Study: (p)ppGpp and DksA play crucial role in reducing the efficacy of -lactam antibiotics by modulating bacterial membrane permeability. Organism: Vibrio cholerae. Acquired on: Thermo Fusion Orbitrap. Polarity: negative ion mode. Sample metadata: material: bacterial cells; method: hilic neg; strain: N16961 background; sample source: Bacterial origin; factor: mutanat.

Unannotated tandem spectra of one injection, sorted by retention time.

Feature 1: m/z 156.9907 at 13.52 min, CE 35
m/z 59.0135 [100.0%].

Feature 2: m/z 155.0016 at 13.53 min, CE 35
m/z 59.0135 [100.0%].

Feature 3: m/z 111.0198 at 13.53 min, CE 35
m/z 111.0195 [100.0%]; 103.0167 [39.1%]; 81.3558 [38.1%]; 80.2526 [43.8%]; 72.8157 [41.9%]; 71.2326 [42.3%]; 66.4814 [38.5%]; 62.0495 [39.3%]; 61.6318 [34.8%].

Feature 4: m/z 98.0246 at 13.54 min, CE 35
m/z 94.4023 [92.9%]; 78.7051 [76.7%]; 74.9578 [83.2%]; 63.1544 [82.2%]; 52.4424 [100.0%].

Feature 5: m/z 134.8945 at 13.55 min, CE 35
m/z 134.8941 [100.0%]; 125.3371 [37.9%]; 109.6510 [43.0%]; 73.7175 [37.8%]; 60.7483 [41.9%]; 59.0134 [76.9%]; 53.5795 [34.5%]; 53.3111 [36.8%]; 51.2349 [38.6%].

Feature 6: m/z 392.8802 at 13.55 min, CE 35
m/z 378.7573 [24.5%]; 279.0139 [26.2%]; 178.1857 [24.7%]; 158.0863 [30.6%]; 156.9900 [32.9%]; 150.0088 [32.9%]; 149.9905 [32.1%]; 118.9900 [28.7%]; 103.9512 [24.3%]; 59.0133 [100.0%].

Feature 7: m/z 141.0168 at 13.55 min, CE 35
m/z 59.0135 [100.0%].

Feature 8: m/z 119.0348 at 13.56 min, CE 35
m/z 59.0135 [100.0%].

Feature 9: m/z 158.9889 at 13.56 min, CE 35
m/z 61.0175 [4.9%]; 59.0135 [100.0%].

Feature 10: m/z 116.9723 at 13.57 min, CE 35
m/z 83.0649 [34.9%]; 75.0464 [34.3%]; 73.0291 [69.5%]; 59.0133 [100.0%].

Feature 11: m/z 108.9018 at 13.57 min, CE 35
m/z 101.9432 [85.1%]; 78.6827 [98.4%]; 78.0864 [100.0%]; 73.6904 [82.0%]; 60.2556 [82.8%]; 58.9453 [80.2%].

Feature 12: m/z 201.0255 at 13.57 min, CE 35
m/z 162.0792 [12.3%]; 73.8768 [11.3%]; 62.0733 [11.8%]; 61.9914 [11.1%]; 59.0135 [100.0%].

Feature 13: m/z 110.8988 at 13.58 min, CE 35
m/z 90.8983 [74.9%]; 78.3629 [83.3%]; 76.2814 [80.2%]; 70.4892 [97.9%]; 67.1230 [84.4%]; 64.7094 [100.0%]; 63.2603 [81.1%]; 58.6696 [89.6%].

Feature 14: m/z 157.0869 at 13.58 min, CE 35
m/z 59.0135 [100.0%].

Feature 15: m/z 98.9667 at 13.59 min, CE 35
m/z 87.8118 [22.4%]; 85.3457 [25.3%]; 84.3788 [21.0%]; 65.5248 [24.4%]; 64.1594 [26.6%]; 61.6945 [26.4%]; 60.9926 [100.0%]; 59.0134 [26.3%]; 56.4883 [23.1%]; 55.3566 [27.3%].

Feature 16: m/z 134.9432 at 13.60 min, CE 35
m/z 108.9347 [43.8%]; 102.8779 [50.0%]; 59.0134 [100.0%].

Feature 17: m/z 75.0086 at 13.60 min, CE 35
m/z 75.0083 [100.0%]; 55.5335 [46.0%]; 50.1080 [38.2%].

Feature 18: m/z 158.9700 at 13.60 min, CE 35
m/z 61.0176 [6.7%]; 60.0167 [4.8%]; 59.0135 [100.0%].

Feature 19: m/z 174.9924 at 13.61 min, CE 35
m/z 161.1590 [15.0%]; 121.7540 [14.2%]; 93.5312 [14.5%]; 86.7986 [14.5%]; 59.5290 [15.0%]; 59.0135 [100.0%]; 57.9710 [15.4%]; 55.7470 [14.6%].

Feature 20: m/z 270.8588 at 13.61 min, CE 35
m/z 239.7491 [54.8%]; 233.2745 [59.1%]; 155.8609 [60.3%]; 135.0057 [56.3%]; 105.9874 [52.4%]; 63.8831 [52.3%]; 59.0135 [100.0%].

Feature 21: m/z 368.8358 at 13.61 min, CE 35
m/z 335.8766 [48.7%]; 279.7022 [48.6%]; 150.0073 [64.3%]; 150.0011 [100.0%]; 149.9885 [61.1%]; 149.9823 [54.8%]; 149.9763 [58.4%]; 58.0754 [55.9%]; 52.9614 [48.5%]; 52.8981 [52.9%].

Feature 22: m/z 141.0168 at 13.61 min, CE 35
m/z 59.0135 [100.0%].

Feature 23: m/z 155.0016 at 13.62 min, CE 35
m/z 59.0135 [100.0%].

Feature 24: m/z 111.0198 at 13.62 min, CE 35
m/z 111.0194 [100.0%]; 63.0307 [37.6%]; 56.9417 [32.1%]; 53.0549 [41.6%].

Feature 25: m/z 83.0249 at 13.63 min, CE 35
m/z 83.0244 [100.0%]; 81.1084 [81.9%]; 80.0706 [84.2%]; 73.9061 [72.0%]; 53.9149 [80.1%].

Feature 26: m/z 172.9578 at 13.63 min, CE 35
m/z 154.9468 [100.0%]; 128.9981 [45.2%]; 100.0150 [39.2%]; 77.0626 [41.4%]; 53.9065 [42.7%]; 51.0115 [36.5%].

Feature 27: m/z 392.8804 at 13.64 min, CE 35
m/z 296.9701 [26.2%]; 156.9904 [56.9%]; 150.0079 [33.5%]; 108.8942 [29.0%]; 59.0133 [100.0%]; 50.9283 [25.5%].

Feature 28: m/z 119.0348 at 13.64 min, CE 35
m/z 59.0135 [100.0%].

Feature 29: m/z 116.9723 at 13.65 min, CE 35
m/z 113.9771 [71.7%]; 104.9066 [67.4%]; 103.1268 [67.5%]; 94.9706 [71.2%]; 80.0163 [74.5%]; 75.0083 [89.3%]; 66.0279 [74.2%]; 59.0134 [100.0%].

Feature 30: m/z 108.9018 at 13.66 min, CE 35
m/z 106.6701 [80.1%]; 88.8261 [100.0%]; 71.7850 [83.6%]; 66.4979 [93.6%]; 64.5557 [85.4%].
